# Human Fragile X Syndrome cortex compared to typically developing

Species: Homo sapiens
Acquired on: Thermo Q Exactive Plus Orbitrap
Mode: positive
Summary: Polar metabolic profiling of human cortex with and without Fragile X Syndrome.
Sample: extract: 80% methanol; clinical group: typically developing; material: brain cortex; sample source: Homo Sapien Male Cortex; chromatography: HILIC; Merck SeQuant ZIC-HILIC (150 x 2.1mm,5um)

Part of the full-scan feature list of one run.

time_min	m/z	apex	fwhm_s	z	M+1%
0.95	140.107	2.9e4	28	-	-
0.95	235.206	2.8e4	34	-	-
0.95	409.183	2.3e4	18	-	-
0.95	163.054	2.2e4	18	-	-
0.97	74.072	5.1e5	6	-	-
0.97	99.092	1.7e5	20	-	-
0.97	73.077	1.6e5	6	-	-
0.97	369.084	1.4e5	19	-	-
0.97	159.075	8.9e4	7	-	-
0.97	218.211	4.2e4	29	-	-
0.97	147.055	3.8e4	53	-	-
0.97	148.087	3.7e4	22	-	-
0.97	115.123	3.5e4	6	-	-
0.97	203.184	3.0e4	25	-	-
1.00	435.167	5.1e5	6	-	-
1.00	183.186	4.7e5	7	-	-
1.00	243.185	3.7e5	7	-	-
1.00	409.271	3.5e5	6	1	23
1.00	278.038	3.4e5	6	-	-
1.00	168.069	3.3e5	16	-	-
1.00	423.131	3.1e5	7	-	-
1.00	437.165	2.9e5	6	-	-
1.00	290.074	2.7e5	6	-	-
1.00	200.143	2.5e5	6	-	-
1.00	133.076	2.4e5	6	-	-
1.00	198.128	2.3e5	6	-	-
1.00	444.404	2.2e5	13	1	24
1.00	393.297	2.0e5	6	1	25
1.00	153.139	1.6e5	6	-	-
1.00	213.138	1.6e5	6	-	-
1.00	191.085	1.5e5	16	-	-
1.00	463.198	1.4e5	12	-	-
1.00	425.128	1.4e5	7	-	-
1.00	158.083	1.4e5	7	-	-
1.00	129.048	1.3e5	6	-	-
1.00	229.170	1.3e5	6	-	-
1.00	381.120	1.3e5	15	-	-
1.00	292.073	1.3e5	7	-	-
1.00	352.182	1.1e5	16	-	-
1.00	470.420	1.0e5	16	-	-
1.00	245.165	8.8e4	12	-	-
1.00	314.284	8.7e4	12	-	-
1.00	383.118	8.5e4	15	-	-
1.00	209.107	8.5e4	6	-	-
1.00	231.149	7.0e4	13	-	-
1.00	143.064	5.9e4	12	-	-
1.00	187.107	5.5e4	19	-	-
1.00	156.081	5.4e4	23	-	-
1.00	146.009	5.0e4	26	-	-
1.00	158.090	4.8e4	15	-	-
1.00	201.139	4.7e4	26	-	-
1.00	261.131	4.5e4	18	-	-
1.00	201.204	4.3e4	35	-	-
1.00	134.060	4.3e4	26	-	-
1.00	206.025	4.0e4	37	-	-
1.00	190.050	3.6e4	28	-	-
1.00	264.196	3.6e4	15	-	-
1.00	184.170	3.4e4	35	-	-
1.00	226.216	3.1e4	25	-	-
1.00	214.216	3.1e4	20	-	-
1.00	270.243	2.9e4	18	-	-
1.00	182.081	2.8e4	39	-	-
1.00	366.210	2.7e4	34	-	-
1.00	149.082	2.6e4	25	-	-
1.02	217.014	1.5e5	10	-	-
1.02	291.253	2.7e4	26	-	-
1.05	177.127	3.6e4	41	-	-
1.05	147.076	2.7e4	9	-	-
1.07	105.954	3.0e5	6	-	-
1.07	212.085	5.8e4	70	-	-
1.07	118.082	5.2e4	38	-	-
1.07	183.070	2.9e4	45	-	-
1.07	219.185	2.7e4	22	-	-
1.07	134.118	2.5e4	12	-	-
1.10	411.094	1.8e5	9	-	-
1.10	274.097	1.5e5	22	-	-
1.10	158.083	1.5e5	10	-	-
1.10	236.028	1.4e5	10	-	-
1.10	382.041	1.0e5	13	-	-
1.10	413.092	9.3e4	18	-	-
1.10	198.055	9.2e4	22	-	-
1.10	238.026	8.1e4	15	-	-
1.10	371.081	8.0e4	18	-	-
1.10	130.154	6.4e4	16	-	-
1.10	302.129	5.7e4	13	-	-
1.10	211.126	5.2e4	25	-	-
1.10	153.066	4.3e4	73	-	-
1.10	112.095	4.2e4	16	-	-
1.10	165.048	3.9e4	12	-	-
1.10	325.143	3.8e4	20	-	-
1.10	163.087	3.6e4	19	-	-
1.10	209.154	2.7e4	20	-	-
1.10	135.117	2.6e4	15	-	-
1.10	168.102	2.4e4	13	-	-
1.10	119.049	2.4e4	18	-	-
1.12	262.144	3.0e4	15	-	-
1.12	120.091	2.8e4	37	-	-
1.12	242.158	2.7e4	15	-	-
1.14	148.112	3.2e4	19	-	-
1.17	167.082	4.1e4	26	-	-
